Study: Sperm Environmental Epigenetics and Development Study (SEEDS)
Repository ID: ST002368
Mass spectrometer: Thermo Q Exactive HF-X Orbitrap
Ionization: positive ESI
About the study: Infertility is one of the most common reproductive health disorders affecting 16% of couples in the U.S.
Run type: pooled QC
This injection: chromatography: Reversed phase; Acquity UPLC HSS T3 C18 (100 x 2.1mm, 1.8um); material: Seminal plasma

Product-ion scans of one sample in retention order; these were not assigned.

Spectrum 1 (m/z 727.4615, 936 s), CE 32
strong (>30%): 727.4621
medium (5-30%): 641.3550
weak (<5%): 111.0424 127.0377 155.0686 171.0643 183.1009 184.0759 185.0797 199.0955 215.0905 287.1500 375.1973 391.1989 435.2287 677.7143

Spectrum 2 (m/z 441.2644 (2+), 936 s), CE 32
strong (>30%): 441.2673
medium (5-30%): 859.5333
weak (<5%): 80.9473 91.2037 184.0739 507.2641 773.4421 860.5449

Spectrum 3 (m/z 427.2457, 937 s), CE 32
strong (>30%): 427.2506
medium (5-30%): 80.9479 86.0967 162.9469 180.9602 184.0745 198.9676 264.2680 265.2726 308.2967 417.8145 418.3150
weak (<5%): 64.0959 104.1079 167.1062 215.8417 240.0320 425.2527

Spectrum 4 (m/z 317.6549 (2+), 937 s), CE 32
strong (>30%): 106.0863 148.5324 157.5380 174.9912 267.6465
medium (5-30%): 57.0702 71.0856 85.1012 86.0961 88.0760 104.1074 107.0894 112.9911 125.0000 129.5248 156.9815 164.5465 184.0732 193.0029 200.8804 218.8901 240.0956 258.6411 268.1487 276.6519 299.3146 313.2071 478.3305

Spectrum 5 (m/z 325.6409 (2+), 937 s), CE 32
strong (>30%): 104.1072 149.5495 202.8737 203.8782 218.8679 219.8719 220.8826 255.9993 268.6649 278.9452 290.9627 296.9530 297.9530 308.9747 314.9649
medium (5-30%): 57.0702 71.0855 95.0860 109.1014 140.5441 156.5185 181.0850 184.0754 221.8855 277.6692 291.9641 309.9746 312.0300

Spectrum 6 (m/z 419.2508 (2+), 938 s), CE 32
strong (>30%): 107.0493
medium (5-30%): 71.0853 85.1012 149.0592 815.5126
weak (<5%): 72.9379 78.8771 80.9481 121.0649 149.0250 175.5792 181.2363 191.6041 233.0774 323.4410 409.8201

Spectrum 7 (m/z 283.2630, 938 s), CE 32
strong (>30%): 57.0705 67.0554 69.0700 71.0490 71.0857 81.0702 83.0854 89.0599 93.0708 95.0859 97.0647 97.1011 109.1011 121.1009 123.1172 133.0860 135.1177 149.1327 184.0746 247.2436 251.1803 265.2532 268.9806
medium (5-30%): 85.1017 104.1077 107.0843 112.9901

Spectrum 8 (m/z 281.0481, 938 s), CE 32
strong (>30%): 67.0541 69.0698 71.0861 81.0699 83.0853 95.0856 97.1012 107.0853 109.1010 111.1174 119.0865 123.1168 147.1159 165.0899 180.8878 208.8835 226.8918 238.8902 245.2262 263.2357
medium (5-30%): 57.0701 133.1004

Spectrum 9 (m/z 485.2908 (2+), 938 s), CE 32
strong (>30%): 485.2919
medium (5-30%): 947.5887
weak (<5%): 80.9477 90.6802 103.2619 121.0630 121.3140 121.3323 252.5018 302.7878 313.9512 359.2039 948.5588

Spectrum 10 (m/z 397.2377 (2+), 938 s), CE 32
strong (>30%): 62.7960 69.0018 107.6648 144.4762 175.2137 243.1143 257.2722 269.7699 771.4874

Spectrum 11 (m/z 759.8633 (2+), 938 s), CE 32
strong (>30%): 598.8913 599.8922
medium (5-30%): 184.0732 291.8051 307.7992 397.9068 405.8749 435.9218 439.9157 440.9159 453.9293 538.8693 584.9039 596.8963 597.9108 600.8905 757.8684 920.8378 921.8309
weak (<5%): 303.8059 331.8017 406.8726 423.8867 437.9198 512.8574 556.8771 612.8934 759.8638

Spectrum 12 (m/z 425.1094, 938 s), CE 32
strong (>30%): 425.1073
medium (5-30%): 365.1921
weak (<5%): 54.0154 86.0958 98.0657 104.1072 158.0364 184.0737 201.7924 226.0650 252.2688 256.0046 270.2785 281.1389 302.8007 423.2586

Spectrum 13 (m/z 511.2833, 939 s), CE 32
strong (>30%): 142.9387

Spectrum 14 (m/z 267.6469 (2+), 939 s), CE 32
strong (>30%): 129.5246 148.5323 157.5377 184.0736 267.6469
medium (5-30%): 56.9651 57.0702 86.0965 104.1071 112.9911 120.5191 131.0014 138.5297 149.0341 164.5456 210.9677 240.0993 258.6421 259.1453 296.0562 313.2044
weak (<5%): 71.0858 95.0857 111.5139 158.0403 180.9576 276.6516 295.1927

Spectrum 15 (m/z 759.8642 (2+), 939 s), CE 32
strong (>30%): 598.8906
medium (5-30%): 184.0734 291.8059 307.8046 332.9175 405.8739 435.9218 439.9156 453.9312 584.8995 596.8958 597.9002 599.8918 600.8907 757.8656 920.8356
weak (<5%): 273.7972 303.8043 331.7961 377.8788 397.9046 406.8721 423.8800 437.9144 440.9153 538.8674 612.9024 921.8374

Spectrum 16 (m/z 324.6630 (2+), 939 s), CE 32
strong (>30%): 148.5322 157.5377 189.0070 267.6469
medium (5-30%): 57.0705 86.0960 104.1069 112.9920 125.0008 129.5249 164.5461 170.9967 184.0731 202.8731 207.0155 218.8684 220.8835 240.1011 258.6420 268.1482 276.6504 278.9434 290.9616 296.9527 308.9720 313.2067 314.9619 478.3295

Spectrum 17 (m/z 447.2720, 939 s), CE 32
strong (>30%): 447.2773
medium (5-30%): 183.0641 184.0748 429.2694
weak (<5%): 52.0291 83.8735 302.8023

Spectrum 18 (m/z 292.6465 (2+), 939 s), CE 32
strong (>30%): 57.0702 71.0857 95.0857 104.1070 240.0995 256.0150 276.1321 312.0250 314.0298
medium (5-30%): 81.0701 83.0857 85.1013 86.0958 109.1014 149.5489 150.0501 150.5482 184.0740 239.2371 257.0059 258.0046 259.0025 269.1655 313.0317 315.0295 330.0350 332.0410 333.0401

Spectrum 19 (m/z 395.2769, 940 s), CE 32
strong (>30%): 57.0702 85.0367 88.0039 104.1072 184.0718

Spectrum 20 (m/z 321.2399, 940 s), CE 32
strong (>30%): 57.0700 71.0856 75.0442 86.0967 95.0855 104.1074 184.0731 188.8782 204.8744 206.8887 220.8672 222.8838 306.9417
medium (5-30%): 55.9461

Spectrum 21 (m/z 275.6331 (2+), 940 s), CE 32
strong (>30%): 57.0704 104.1071 140.5434 149.5486 237.9936 256.0031 312.0295 330.0386
medium (5-30%): 71.0853 83.0850 85.1009 86.0964 95.0858 109.1012 156.0200 156.5188 165.0260 168.2428 184.0735 196.9291 216.1523 240.1006 252.9545 255.0060 266.6266 275.6327 280.0747 311.0261

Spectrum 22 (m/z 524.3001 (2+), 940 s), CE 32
strong (>30%): 104.1071 184.0735 478.3299 496.3601 552.2606
medium (5-30%): 86.0965 105.1107 124.9998 185.0768 223.9969 240.1003 254.9566 258.0031 282.0043 314.0286 479.3320 494.2373 495.2321 496.2130 497.3438 524.2991 550.2578 551.2651 553.2616
weak (<5%): 102.0907 256.0196 313.2746 497.2252

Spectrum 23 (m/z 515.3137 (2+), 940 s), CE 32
strong (>30%): 104.1071 515.3146
medium (5-30%): 86.0965 478.3357 485.7763
weak (<5%): 105.1106 162.9469 180.9573 184.0742 240.0978 313.2766 449.1993 479.3380 486.2761 534.2890 926.5209

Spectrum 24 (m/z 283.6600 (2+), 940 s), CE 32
strong (>30%): 148.5323 157.5376 267.6469
medium (5-30%): 104.1071 112.9911 120.5192 129.5246 164.5450 184.0735 240.0989 258.6418 268.1484 276.6523 296.0577 313.2044
weak (<5%): 56.9650 57.0702 71.0857 86.0963 111.5132 138.5289 149.0339 158.0388 192.9586 210.9680 259.1431 283.6591 295.1929

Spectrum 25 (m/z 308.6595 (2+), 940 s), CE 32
strong (>30%): 240.0996 256.0248 314.0295
medium (5-30%): 57.0701 67.0544 71.0856 81.0699 83.0855 85.1011 95.0855 104.1070 109.1012 123.1169 157.5188 184.0735 185.5319 239.2370 254.9546 258.0035 272.9909 276.6331 277.1330 285.6391 296.1273 312.0157 315.0309 330.0229 332.0400

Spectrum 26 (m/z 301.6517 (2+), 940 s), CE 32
strong (>30%): 287.0232
medium (5-30%): 59.0731 71.0860 72.9386 85.1013 96.7177 104.1072 193.6501 256.0078 269.6466 288.0238 314.0281

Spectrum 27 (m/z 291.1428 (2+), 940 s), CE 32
strong (>30%): 57.0702 71.0857 95.0856 104.1072 149.5487 156.0201 256.0033 266.6282 275.6331 312.0294 330.0404
medium (5-30%): 81.0701 83.0855 85.1012 86.0963 109.1016 140.5432 156.5187 184.0736 237.9927 240.0986 252.9563 255.0074 266.1289 268.6631 275.1346 311.0322 344.0181

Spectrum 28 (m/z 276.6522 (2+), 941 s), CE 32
strong (>30%): 57.0703 71.0858 72.9368 85.1014 95.0860 104.1076 148.5332 150.0515 190.8749 208.8852 235.1712 240.1017 256.0132 257.0103 267.1299 267.6478 312.0282 314.0312 419.8054
medium (5-30%): 59.8879 72.4481 83.0851 86.0962 90.0452 109.1024 150.5499 272.9882 358.5108

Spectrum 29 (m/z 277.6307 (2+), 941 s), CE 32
strong (>30%): 72.9373 190.8732 208.8844 235.1698
medium (5-30%): 57.0702 67.0543 71.0855 85.1011 86.0960 95.0852 104.1075 109.1012 179.1087 191.8817 206.8681 209.8873 221.9466 230.9188 236.1735 236.8756 240.1005 256.0194 258.0169 259.0042 314.0251 315.0324 316.0288 334.0357

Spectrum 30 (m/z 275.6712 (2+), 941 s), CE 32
strong (>30%): 57.0702 71.0857 104.1073 149.5489 256.0033 312.0296 330.0403
medium (5-30%): 81.0704 83.0855 85.1011 86.0962 95.0858 109.1014 140.5437 156.0198 156.5202 184.0741 193.5385 196.9293 214.9419 237.9926 240.0994 252.9558 255.0069 266.6275 280.0835 311.0300 344.0235

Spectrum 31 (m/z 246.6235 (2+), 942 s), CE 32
strong (>30%): 136.9310 449.1973
medium (5-30%): 121.1022 135.1183 154.9416 157.0864 171.0068 172.9514 183.9130 189.0148 192.9589 199.9426 201.0167 201.9245 203.0325 210.9686 213.9586 215.0326 215.0896 219.0270 228.9788 233.0419 375.1601 393.1648 431.1861 449.0634 450.1988 463.2098

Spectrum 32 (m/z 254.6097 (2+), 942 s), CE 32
strong (>30%): 57.0701 195.9452 213.9556 269.9830
medium (5-30%): 67.0542 69.0701 71.0858 81.0695 83.0854 84.9596 85.1009 95.0855 97.1013 109.1010 139.0739 170.9136 173.1328 194.9967 198.1211 208.9761 212.9581 213.0063 222.9940 226.9397 227.0275 240.9431 241.0460 451.2325

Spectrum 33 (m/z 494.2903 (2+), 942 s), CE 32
strong (>30%): 104.1071 184.0734 449.1979 463.7650 472.7687 496.3384
medium (5-30%): 86.0962 125.0004 136.9314 154.9419 192.9583 210.9680 313.2752 339.2916 344.6515 431.1910 450.2006 451.1987 463.2204 464.2692 473.2731 478.3308
weak (<5%): 105.1103 228.9790 267.6493 449.3390 451.8982 497.3410

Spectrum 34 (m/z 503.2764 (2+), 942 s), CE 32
strong (>30%): 104.1072 184.0736 215.9574 271.9830 340.2919 460.2533 496.3405 510.2148
medium (5-30%): 86.0965 105.1105 120.9663 124.9987 164.0089 184.0364 185.0762 213.9520 228.9397 269.9805 313.2731 314.2799 478.3298 479.3286 497.3401 508.2087 509.2103 511.2149
weak (<5%): 121.1015 216.9549

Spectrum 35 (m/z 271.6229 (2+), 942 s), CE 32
strong (>30%): 213.9419 215.9567
medium (5-30%): 57.0702 71.0856 81.0698 85.1013 95.0857 109.1014 185.9465 195.9471 214.9585 216.9541 228.9404 239.9572 269.9741
weak (<5%): 69.0698 83.0858 87.9691 97.1008 123.1171 183.9313 190.9248 196.9463 218.8891 226.9406 239.2384 241.9721 452.2312

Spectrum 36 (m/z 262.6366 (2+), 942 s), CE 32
strong (>30%): 449.1976
medium (5-30%): 136.9312 154.9417 172.9529 192.9581 210.9678 228.9784 431.1869 450.2004 463.2145
weak (<5%): 62.0601 173.0804 208.8831 246.6242 313.2046 375.1590 393.1707 432.1945 467.2042

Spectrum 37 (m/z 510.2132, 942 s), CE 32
strong (>30%): 215.9567 271.9830
medium (5-30%): 184.0735 185.9464 213.9408 228.9408 269.9683 510.2094
weak (<5%): 241.9721 243.9288 253.9723

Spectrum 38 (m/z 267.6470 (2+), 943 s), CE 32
strong (>30%): 95.0857 148.5323 157.5376 195.9463 213.9565 267.6467 269.9826
medium (5-30%): 57.0699 69.0700 71.0855 81.0699 83.0853 97.1014 104.1069 106.9638 109.1012 112.9909 129.5245 164.5452 184.0734 212.9576 220.9555 226.9398 238.9697 258.6405 313.2066 417.1451 473.1724

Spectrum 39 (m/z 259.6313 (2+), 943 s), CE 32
strong (>30%): 136.9312 154.9420 175.1119 213.9608 215.0403 245.0509 457.2073 475.2127
medium (5-30%): 168.9243 185.0289 185.9277 192.9577 197.0301 201.8653 203.9379 210.9672 212.9451 216.0394 218.8691 219.8752 226.9418 227.0467 231.9694 246.0499 321.2115 339.2190 458.2039 476.2138

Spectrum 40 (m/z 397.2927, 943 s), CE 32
strong (>30%): 397.2936
weak (<5%): 184.0745 281.7937

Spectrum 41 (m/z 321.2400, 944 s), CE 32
strong (>30%): 321.2447
medium (5-30%): 206.8873 222.8834 306.9417
weak (<5%): 52.9696 80.9478 188.9689 204.8731 216.8754 220.8726 289.1769

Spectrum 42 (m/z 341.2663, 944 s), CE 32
strong (>30%): 341.2664

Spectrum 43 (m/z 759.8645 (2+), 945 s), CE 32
strong (>30%): 598.8914 599.8915
medium (5-30%): 184.0739 291.8047 405.8741 435.9199 439.9160 453.9305 538.8685 584.9007 596.8973 597.9047 600.8931 757.8656 920.8405
weak (<5%): 303.8056 307.8039 380.7360 397.9059 423.8818 437.9166 440.9185 512.8563 536.8573 556.8709 612.9014 919.8510 921.8295

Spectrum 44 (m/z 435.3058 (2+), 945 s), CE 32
strong (>30%): 184.0735 425.8022
medium (5-30%): 86.0965 256.0024 264.2689 265.2706 426.3044 426.8027
weak (<5%): 81.0699 104.1072 125.0001 167.0362 181.0520 185.0759 209.0817 257.0035 258.0041 273.9972 321.1223 668.5243

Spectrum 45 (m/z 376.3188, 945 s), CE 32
strong (>30%): 376.3196
weak (<5%): 80.9467 94.0726

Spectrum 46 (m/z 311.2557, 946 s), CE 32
strong (>30%): 311.2515
medium (5-30%): 225.0444
weak (<5%): 57.0705 60.0082 69.0698 71.0856 73.0471 80.9483 81.0697 91.0561 95.0855 103.0869 107.0528 109.1009 123.1172 135.1163 198.7728 218.8712 241.0382 279.1637 279.2304 296.9115 297.1718

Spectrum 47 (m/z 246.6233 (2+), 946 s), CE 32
strong (>30%): 157.0872 183.9121 201.0149 203.0325 215.0907 219.0278 233.0431
medium (5-30%): 88.3292 92.9688 93.0704 95.0857 99.0815 121.1012 135.1174 149.1328 171.0067 183.8813 185.0215 189.0169 199.9436 201.9217 202.0269 213.9600 215.0331 217.9540 219.8690 231.9723 232.0363

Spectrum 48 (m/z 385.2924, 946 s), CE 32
strong (>30%): 385.2925
weak (<5%): 80.9479

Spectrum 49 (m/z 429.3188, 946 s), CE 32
strong (>30%): 429.3218
weak (<5%): 301.1391 317.1352 413.3140

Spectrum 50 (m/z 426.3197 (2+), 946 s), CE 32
strong (>30%): 426.3244
medium (5-30%): 86.0970 162.9476 180.9575 184.0731 198.9667 240.0317 264.2688 417.3135 417.8160
weak (<5%): 75.3492 80.9482 81.0701 93.0711 95.0858 104.1071 129.5250 136.9305 234.6330 243.6405 256.0016 258.0446 265.2743 323.3187 367.3544

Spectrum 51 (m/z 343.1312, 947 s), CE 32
strong (>30%): 343.1286
medium (5-30%): 240.2315 283.2612
weak (<5%): 100.0797 157.0121 242.9169 276.9454 294.9554
